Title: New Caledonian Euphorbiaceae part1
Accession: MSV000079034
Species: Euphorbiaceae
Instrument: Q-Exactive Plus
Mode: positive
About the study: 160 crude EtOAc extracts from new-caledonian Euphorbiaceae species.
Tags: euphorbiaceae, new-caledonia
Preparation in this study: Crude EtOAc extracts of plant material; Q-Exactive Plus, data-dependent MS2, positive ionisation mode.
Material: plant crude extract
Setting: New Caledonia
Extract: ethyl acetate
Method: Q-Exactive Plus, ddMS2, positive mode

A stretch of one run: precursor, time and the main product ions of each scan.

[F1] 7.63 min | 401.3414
strong (>30%): 137.0598
medium (5-30%): 64.0136 69.0705 81.0705 95.0859 136.0519 138.0665 163.0754 177.0911 191.1064

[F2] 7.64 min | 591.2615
strong (>30%): 531.2388 591.2596
medium (5-30%): 532.2429
weak (<5%): 63.9716 473.2311 487.2478 490.2350 503.2076 562.2230 563.2720

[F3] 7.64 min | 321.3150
strong (>30%): 55.0549 57.0705 67.0548 69.0704 81.0703 83.0860 95.0859 97.1015 109.1013 135.1168

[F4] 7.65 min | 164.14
strong (>30%): 113.9639 164.1433
medium (5-30%): 72.9377 90.9481 131.9742
weak (<5%): 64.0177 107.0856 115.9430 135.1043 140.9841

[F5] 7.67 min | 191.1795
strong (>30%): 69.0705 93.0703 95.0860 107.0859 109.1015 121.1014 135.1169 191.1795
medium (5-30%): 83.0861 149.1325

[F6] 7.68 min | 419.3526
strong (>30%): 137.0598 177.0910
medium (5-30%): 69.0705 81.0704 95.0859 136.0520 138.0681 163.0753 178.0944 191.1068

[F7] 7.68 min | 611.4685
strong (>30%): 67.0549 69.0705 81.0705 93.0704 95.0860 107.0859 109.1015 121.1013 131.0857 159.1169

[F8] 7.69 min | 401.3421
strong (>30%): 137.0597 163.0753 177.0910 191.1066
medium (5-30%): 57.0706 69.0705 71.0861 81.0704 95.0859 151.0753

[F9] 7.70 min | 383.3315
strong (>30%): 81.0704 95.0860 105.0703 107.0859 109.1015 119.0858 123.1171 137.1326 161.1325
medium (5-30%): 121.1014

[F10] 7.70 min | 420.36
strong (>30%): 137.0598 177.0911 191.1068
medium (5-30%): 81.0704 138.0627 163.0755 178.0945 192.1100
weak (<5%): 69.0706 95.0859

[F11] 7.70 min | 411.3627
strong (>30%): 81.0704 95.0860 107.0859 109.1015 121.1015 135.1170 147.1169 161.1326 179.1431 189.1639

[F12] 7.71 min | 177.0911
strong (>30%): 177.0910
medium (5-30%): 95.0859 107.0858 121.0649 121.1013 149.0960 159.0802
weak (<5%): 93.0703 131.0857 145.0284

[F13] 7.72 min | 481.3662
strong (>30%): 481.3660
medium (5-30%): 81.0703 89.0600 93.0703 95.0858 107.0857 109.1012 119.0857 121.1012 133.1011

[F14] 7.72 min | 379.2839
strong (>30%): 107.0858 133.1012 161.0960 179.1065
medium (5-30%): 81.0703 93.0703 95.0859 105.0701 121.0649 135.1168

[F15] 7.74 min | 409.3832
strong (>30%): 81.0704 95.0859 107.0858 109.1014 121.1013 123.1170 135.1168 149.1325 163.1480 191.1794

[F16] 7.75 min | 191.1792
strong (>30%): 95.0858 107.0857 109.1013 121.1012 135.1167 191.1792
medium (5-30%): 69.0704 83.0860 93.0702 149.1324

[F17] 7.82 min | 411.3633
strong (>30%): 81.0705 95.0860 109.1016 123.1171 137.1326
medium (5-30%): 107.0860 121.1015 135.1170 149.1327 191.1797

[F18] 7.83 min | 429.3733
strong (>30%): 69.0705 81.0705 95.0860 97.0653 107.0859 109.1016 121.1015 135.1170 167.0705 191.1797

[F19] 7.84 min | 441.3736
strong (>30%): 81.0704 95.0859 109.1015 121.1013 123.1170 137.1325
medium (5-30%): 107.0858 135.1169 147.1169 149.1326

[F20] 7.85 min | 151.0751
strong (>30%): 123.0805 151.0752
medium (5-30%): 67.0548 95.0858
weak (<5%): 64.0463 81.0703 93.0702 105.0700 109.1014 135.1043

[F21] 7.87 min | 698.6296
strong (>30%): 60.0450 81.0703 95.0858 262.2527 280.2632
medium (5-30%): 67.0548 69.0704 83.0859 109.1013 119.0856

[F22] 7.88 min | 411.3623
strong (>30%): 81.0703 95.0858 109.1014 123.1169 137.1324
medium (5-30%): 85.0652 107.0858 121.1012 135.1168 149.1324

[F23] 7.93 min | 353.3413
strong (>30%): 57.0705 69.0704 71.0860 81.0703 83.0859 85.1015 95.0858 97.1015 107.0857 109.1013

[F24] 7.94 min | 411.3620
strong (>30%): 69.0704 81.0703 93.0702 95.0858 107.0858 109.1013 121.1012 123.1168 137.1323 149.1324

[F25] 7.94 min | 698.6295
strong (>30%): 60.0450 81.0703 95.0858 262.2526 280.2629
medium (5-30%): 67.0548 69.0704 83.0859 93.0701 109.1014

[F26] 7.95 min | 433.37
strong (>30%): 150.0674 151.0752
medium (5-30%): 152.0784 191.1064
weak (<5%): 69.0704 81.0703 95.0859 177.0908 192.1098 414.3499

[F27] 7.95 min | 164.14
strong (>30%): 113.9640 164.1435
medium (5-30%): 72.9378 90.9482 131.9744
weak (<5%): 99.9485 107.0859 115.9432

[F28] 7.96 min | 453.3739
strong (>30%): 81.0705 95.0861 109.1016 137.1328
medium (5-30%): 64.0705 69.0706 107.0860 121.1017 123.1172 135.1172

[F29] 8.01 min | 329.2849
strong (>30%): 81.0706 95.0861 107.0860 109.1017 119.0859 121.1016 123.1174 133.1014 147.1172 149.1330

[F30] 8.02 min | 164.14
strong (>30%): 113.9640 164.1434
medium (5-30%): 72.9377 131.9743
weak (<5%): 63.9760 90.9482 107.0859 115.9432 122.0715 135.1044

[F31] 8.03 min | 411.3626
strong (>30%): 81.0704 95.0859 109.1014 123.1169 137.1325
medium (5-30%): 85.0652 107.0858 121.1014 135.1168 149.1323

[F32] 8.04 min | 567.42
strong (>30%): 93.0703 105.0701 107.0858 119.0857 121.1013 133.1012 145.1011 157.1011 159.1167 171.1166

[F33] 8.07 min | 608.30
strong (>30%): 547.2698 548.2729 608.2938
medium (5-30%): 460.2236 461.2314 462.2361 549.2758
weak (<5%): 447.2155 473.2339 505.2164

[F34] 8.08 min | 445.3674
strong (>30%): 69.0704 95.0858 165.0907
medium (5-30%): 81.0703 83.0858 107.0856 109.1013 121.1011 164.0828 428.3644

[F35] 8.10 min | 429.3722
strong (>30%): 165.0910
medium (5-30%): 57.0706 69.0705 81.0704 83.0860 95.0859 109.1014 164.0832 166.0943 205.1223

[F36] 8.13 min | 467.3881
strong (>30%): 81.0703 95.0858 109.1013 123.1168 137.1323
medium (5-30%): 69.0704 107.0857 121.1012 133.1010 135.1167

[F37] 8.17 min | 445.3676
strong (>30%): 165.0910
medium (5-30%): 57.0705 69.0705 81.0703 83.0860 95.0859 164.0833 177.0912 191.1066 205.1223

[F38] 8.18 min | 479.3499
strong (>30%): 95.0860 479.3497
medium (5-30%): 69.0705 81.0704 89.0601 107.0857 109.1013 121.1013 133.1010 447.3233

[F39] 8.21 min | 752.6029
strong (>30%): 236.1490 474.3786
medium (5-30%): 58.0658 144.1017 162.1122 456.3679 475.3813 478.3522 496.3629 734.5937

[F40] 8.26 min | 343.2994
strong (>30%): 69.0704 81.0703 93.0702 95.0858 107.0857 109.1014 121.1012 123.1169 135.1166 147.1168

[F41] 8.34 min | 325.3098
strong (>30%): 57.0706 69.0705 71.0861 81.0704 83.0860 85.1016 95.0857 97.1013 135.1166
medium (5-30%): 223.1443

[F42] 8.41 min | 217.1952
strong (>30%): 95.0860 107.0858 109.1015 121.1014 147.1169 161.1325 217.1951
medium (5-30%): 81.0704 105.0702 119.0857

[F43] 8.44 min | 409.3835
strong (>30%): 81.0704 95.0860 109.1015 121.1014 123.1171 137.1326
medium (5-30%): 107.0859 135.1169 149.1325 163.1482

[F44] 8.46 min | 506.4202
strong (>30%): 57.0705 71.0861 81.0703 95.0858 109.1015 137.0594 173.0965 187.1114 311.2941 383.3311

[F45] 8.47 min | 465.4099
strong (>30%): 69.0706 81.0705 93.0704 95.0860 107.0860 109.1016 121.1015 123.1171 135.1169 149.1328

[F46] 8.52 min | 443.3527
strong (>30%): 69.0704 81.0703 83.0859 95.0858 107.0858 109.1013 123.1169 151.0753 177.0907 179.0699

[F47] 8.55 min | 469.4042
strong (>30%): 64.0668 81.0703 95.0859 107.0858 109.1014 121.1014 123.1169 135.1168 149.1323 191.1793

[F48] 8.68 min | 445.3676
strong (>30%): 57.0705 69.0704 71.0861 81.0703 83.0859 95.0859 97.1014 139.0752 165.0909
medium (5-30%): 109.1014

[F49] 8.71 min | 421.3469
strong (>30%): 95.0859 173.1324 175.1481 217.1586
medium (5-30%): 89.0601 107.0858 109.1014 121.1014 133.1011 159.1166

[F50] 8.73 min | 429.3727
strong (>30%): 57.0707 71.0862 81.0705 95.0860 165.0911
medium (5-30%): 69.0705 83.0861 85.1017 109.1016 429.3731

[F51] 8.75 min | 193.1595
strong (>30%): 133.1018 135.1173 175.1487 193.1595
medium (5-30%): 81.0706 93.0706 107.0862 111.0809 119.0861 137.0967

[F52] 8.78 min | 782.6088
strong (>30%): 331.1904 623.5038
medium (5-30%): 285.1846 357.2065 624.5072
weak (<5%): 81.0705 95.0861 121.1017 151.0759 332.1943

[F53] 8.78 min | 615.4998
strong (>30%): 67.0549 69.0705 81.0704 89.0602 93.0703 95.0860 107.0859 109.1015 119.0858 121.1014

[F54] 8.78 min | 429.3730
strong (>30%): 165.0909
medium (5-30%): 57.0706 69.0705 71.0861 81.0703 149.0957 163.1116 177.0904 191.1066 205.1220

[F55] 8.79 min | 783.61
strong (>30%): 331.1902 623.5040 624.5074
medium (5-30%): 63.9332 285.1848 332.1942 357.2057 358.2091 625.5089
weak (<5%): 95.0861

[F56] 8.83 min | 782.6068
strong (>30%): 623.5029
medium (5-30%): 285.1844 331.1898 357.2054 624.5063
weak (<5%): 81.0701 95.0859 109.1014 151.0750 332.1946

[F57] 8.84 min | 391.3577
strong (>30%): 57.0706 71.0861 125.0598 137.0960 149.0232 153.0909 167.1064 181.1222 195.1380
medium (5-30%): 391.3565

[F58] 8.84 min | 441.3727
strong (>30%): 69.0704 81.0704 95.0859 107.0858 109.1014 121.1013 123.1171 135.1168 137.1324 149.1324

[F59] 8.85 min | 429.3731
strong (>30%): 165.0908
medium (5-30%): 57.0705 69.0704 71.0860 95.0857 149.0957 163.1118 177.0910 191.1065 205.1225

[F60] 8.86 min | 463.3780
strong (>30%): 57.0706 69.0704 83.0859 139.0753 177.0909 445.3668
medium (5-30%): 63.9729 71.0860 97.1014 137.0596

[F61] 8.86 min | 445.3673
strong (>30%): 57.0706 69.0704 83.0860 139.0753 177.0909 179.0702
medium (5-30%): 71.0861 97.1015 137.0596 165.0545

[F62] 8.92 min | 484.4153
strong (>30%): 69.0705 81.0704 93.0703 95.0860 107.0858 109.1014 110.0967 121.1015
medium (5-30%): 105.0702 135.1172

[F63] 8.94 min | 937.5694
strong (>30%): 537.2507 555.2606 571.2557 572.2628 599.2505
medium (5-30%): 538.2552 573.2657 581.2397 600.2543 641.2604

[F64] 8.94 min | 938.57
strong (>30%): 537.2507 571.2563 572.2620 573.2656 599.2504 600.2534
medium (5-30%): 538.2542 541.2455 555.2612 581.2397

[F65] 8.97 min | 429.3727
strong (>30%): 165.0908
medium (5-30%): 57.0705 69.0704 71.0861 95.0858 149.0960 163.1116 177.0910 191.1066 205.1222

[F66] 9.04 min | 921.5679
strong (>30%): 537.2465 565.2413 593.2358 625.2620
medium (5-30%): 519.2365 549.2467 555.2605 566.2439 583.2514 643.2719

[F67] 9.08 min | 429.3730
strong (>30%): 165.0909
medium (5-30%): 57.0706 71.0861 85.1016 149.0960 163.1116 166.0945 177.0911 191.1066 205.1225

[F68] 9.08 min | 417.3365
strong (>30%): 153.0545
medium (5-30%): 57.0706 69.0705 71.0861 83.0860 85.1016 137.0596 151.0753 179.0701 193.0858

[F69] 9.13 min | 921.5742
strong (>30%): 537.2509 555.2646 565.2460 583.2559 584.2618 593.2402 625.2673 643.2774
medium (5-30%): 509.2191 582.2478

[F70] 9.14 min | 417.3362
strong (>30%): 153.0545
medium (5-30%): 57.0706 69.0705 71.0861 83.0859 85.1017 137.0597 151.0753 179.0703 193.0859

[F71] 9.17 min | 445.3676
strong (>30%): 57.0706 69.0705 71.0860 81.0704 83.0860 151.0753 165.0910 177.0909 189.0910 203.1065

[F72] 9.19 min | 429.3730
strong (>30%): 165.0909
medium (5-30%): 57.0706 71.0861 85.1016 95.0858 149.0960 163.1115 177.0909 191.1065 205.1222

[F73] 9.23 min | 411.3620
strong (>30%): 81.0703 411.3625
medium (5-30%): 57.0706 71.0862 95.0860 107.0491 107.0856 109.1014 135.1170 157.1013

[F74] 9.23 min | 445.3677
strong (>30%): 57.0706 69.0705 71.0862 81.0704 83.0860 97.1014 139.0754 151.0752 165.0910 203.1060

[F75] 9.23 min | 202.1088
strong (>30%): 161.0821
medium (5-30%): 93.0453 120.0558 162.0868 179.0929 202.1094
weak (<5%): 79.0296 134.0715 145.1012 159.1169

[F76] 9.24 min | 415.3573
strong (>30%): 151.0753
medium (5-30%): 57.0706 69.0704 71.0861 85.1016 149.0960 163.0752 177.0909 191.1065 205.1225

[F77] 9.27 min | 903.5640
strong (>30%): 503.2439 521.2545 537.2499 538.2570 565.2448
medium (5-30%): 493.2627 504.2479 539.2624 547.2347 566.2469

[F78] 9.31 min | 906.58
strong (>30%): 567.2611 568.2646 627.2819 628.2858
medium (5-30%): 493.2224 539.2625 595.2563 596.2598 626.2750 629.2883

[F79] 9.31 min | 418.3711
strong (>30%): 150.0678 151.0754 152.0791 191.1070
medium (5-30%): 57.0707 122.0731 153.0799 178.0948 192.1104 418.3722

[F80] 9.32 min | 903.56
strong (>30%): 503.2450 521.2561 537.2510 538.2583 565.2456
medium (5-30%): 493.2653 504.2479 539.2629 547.2360 566.2498

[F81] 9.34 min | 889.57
strong (>30%): 504.2478 516.2474 531.2393 532.2426 560.2372 592.2636
medium (5-30%): 515.2439 533.2464 550.2531 559.2336

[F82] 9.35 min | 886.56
strong (>30%): 503.2444 515.2443 531.2393 559.2340 591.2603
medium (5-30%): 485.2337 521.2597 547.2335 549.2497 609.2705

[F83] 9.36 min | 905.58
strong (>30%): 504.2483 538.2559 539.2610 566.2489 567.2601 626.2737 627.2817
medium (5-30%): 503.2440 522.2592 537.2507

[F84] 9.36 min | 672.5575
strong (>30%): 165.0907
medium (5-30%): 111.0441 163.1115 181.1219 203.1065 217.1217
weak (<5%): 135.1166 166.0939 177.0903 205.1226

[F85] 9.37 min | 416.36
strong (>30%): 151.0754
medium (5-30%): 57.0706 150.0676 152.0787 177.0910 191.1067 416.3643
weak (<5%): 71.0862 149.0960 205.1224

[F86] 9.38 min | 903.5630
strong (>30%): 503.2445 521.2552 537.2504 538.2574 565.2449
medium (5-30%): 493.2619 504.2494 539.2607 547.2343 566.2487

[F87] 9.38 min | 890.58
strong (>30%): 504.2478 516.2475 517.2513 531.2390 532.2427 533.2457 560.2379 561.2403 593.2664
medium (5-30%): 550.2527

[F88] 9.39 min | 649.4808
strong (>30%): 204.1124 468.3579 649.4800
medium (5-30%): 147.0417 243.0999 469.3599
weak (<5%): 185.0575 186.0652 257.1159 631.4733

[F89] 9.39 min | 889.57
strong (>30%): 504.2488 516.2487 531.2403 532.2434 560.2382 592.2646
medium (5-30%): 515.2444 533.2470 550.2542 559.2347

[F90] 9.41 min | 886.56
strong (>30%): 503.2448 515.2448 531.2397 559.2343 591.2605
medium (5-30%): 475.2112 485.2340 521.2600 549.2501 609.2709

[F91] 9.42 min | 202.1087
strong (>30%): 161.0821
medium (5-30%): 79.0296 93.0451 120.0557 162.0872 179.0923 202.1101
weak (<5%): 119.0606 121.0637 134.0710

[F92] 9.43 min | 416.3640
strong (>30%): 150.0676 151.0754
medium (5-30%): 57.0706 71.0861 152.0796 163.0753 177.0910 191.1067 416.3646
weak (<5%): 149.0961

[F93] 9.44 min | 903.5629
strong (>30%): 503.2453 521.2554 537.2502 538.2574 547.2343 565.2448
medium (5-30%): 493.2637 504.2488 566.2488 607.2556

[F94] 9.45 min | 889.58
strong (>30%): 504.2474 516.2473 531.2389 532.2421 560.2369
medium (5-30%): 486.2388 533.2451 550.2531 559.2336 592.2628

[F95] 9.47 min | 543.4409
strong (>30%): 165.0909
medium (5-30%): 69.0704 81.0704 83.0862 117.0911 163.0752 177.0910 191.1064 203.1065 205.1221

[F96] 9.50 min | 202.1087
strong (>30%): 161.0821
medium (5-30%): 120.0557 202.1093
weak (<5%): 79.0294 93.0450 121.0635 134.0711 159.1163 162.0878 179.0921

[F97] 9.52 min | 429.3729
strong (>30%): 165.0909
medium (5-30%): 57.0706 71.0861 85.1016 95.0859 149.0959 163.1115 177.0908 191.1064 205.1223

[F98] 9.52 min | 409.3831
strong (>30%): 81.0703 95.0859 109.1013 137.1324
medium (5-30%): 69.0704 107.0856 121.1013 123.1169 135.1168 149.1324

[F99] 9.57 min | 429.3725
strong (>30%): 165.0909
medium (5-30%): 57.0706 71.0861 85.1015 95.0859 149.0960 163.1116 177.0909 191.1065 205.1220

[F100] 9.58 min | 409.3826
strong (>30%): 81.0703 95.0859 109.1014 137.1324
medium (5-30%): 69.0705 107.0857 121.1013 123.1168 135.1168 149.1323

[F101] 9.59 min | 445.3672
strong (>30%): 57.0706 63.9569 69.0705 71.0861 83.0860 95.0859 97.1015 137.0596 139.0755 151.0752

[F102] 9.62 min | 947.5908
strong (>30%): 609.2704 669.2917
medium (5-30%): 535.2334 536.2427 549.2470 567.2604 595.2549 610.2742 668.2838 670.2957

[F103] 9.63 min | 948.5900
strong (>30%): 609.2701 610.2740 669.2905 670.2938
medium (5-30%): 535.2314 536.2384 567.2602 595.2538 596.2609 668.2850

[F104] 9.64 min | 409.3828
strong (>30%): 81.0703 95.0859 109.1014 137.1324
medium (5-30%): 69.0705 107.0857 121.1012 123.1169 135.1168 149.1323

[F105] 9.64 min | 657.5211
strong (>30%): 657.5224
medium (5-30%): 69.0702 74.0970 89.0602 95.0859 101.0712 107.0857 109.1015 121.1008 230.2802

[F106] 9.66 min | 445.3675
strong (>30%): 57.0706 69.0705 71.0861 81.0704 83.0860 95.0859 97.1014 137.0595 139.0752 165.0908

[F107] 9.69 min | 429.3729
strong (>30%): 165.0909
medium (5-30%): 57.0706 71.0861 85.1016 149.0959 163.1116 164.0830 177.0909 191.1065 205.1223

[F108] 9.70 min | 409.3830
strong (>30%): 81.0703 95.0859 109.1014 123.1168 135.1168 137.1324
medium (5-30%): 69.0705 107.0858 121.1013 149.1324

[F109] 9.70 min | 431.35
strong (>30%): 164.0831 165.0909
medium (5-30%): 57.0706 71.0861 163.1116 166.0943 177.0907 205.1223 206.1255
weak (<5%): 191.1064

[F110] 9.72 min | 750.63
strong (>30%): 750.6304
weak (<5%): 81.0706 95.0862 109.1019 121.1018 133.1017 353.2305 465.3579 495.3401 726.5128

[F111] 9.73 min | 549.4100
strong (>30%): 69.0706 81.0703 95.0860 107.0858 119.0857 121.1016 133.0648 133.1013 145.1016 147.1166

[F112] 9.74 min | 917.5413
strong (>30%): 487.2130 545.2175 561.2116 589.2035
medium (5-30%): 515.2085 517.2249 529.2246 533.2189 562.2141 621.2333

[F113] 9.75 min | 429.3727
strong (>30%): 165.0910
medium (5-30%): 57.0706 71.0861 85.1016 149.0960 163.1116 164.0832 177.0910 191.1065 205.1223

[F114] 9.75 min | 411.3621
strong (>30%): 69.0705 81.0704 83.0860 97.0651 109.0650
medium (5-30%): 55.0549 57.0705 95.0859 97.1014 411.3622

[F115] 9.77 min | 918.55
strong (>30%): 545.2176 561.2133 562.2161
medium (5-30%): 487.2133 515.2083 533.2176 546.2213 589.2082 590.2098 621.2348

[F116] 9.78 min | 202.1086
strong (>30%): 161.0822
medium (5-30%): 93.0452 120.0558 202.1098
weak (<5%): 79.0295 95.0608 121.0637 134.0713 162.0867 179.0925

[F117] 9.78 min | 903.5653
strong (>30%): 501.2306 519.2430 531.2401 547.2376 575.2288
medium (5-30%): 532.2427 548.2387 565.2479 597.2373 607.2583

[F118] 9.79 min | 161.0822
strong (>30%): 120.0557 121.0637 161.0821
medium (5-30%): 68.0500 79.0295 80.0374 93.0450 105.0700 134.0714 138.0661
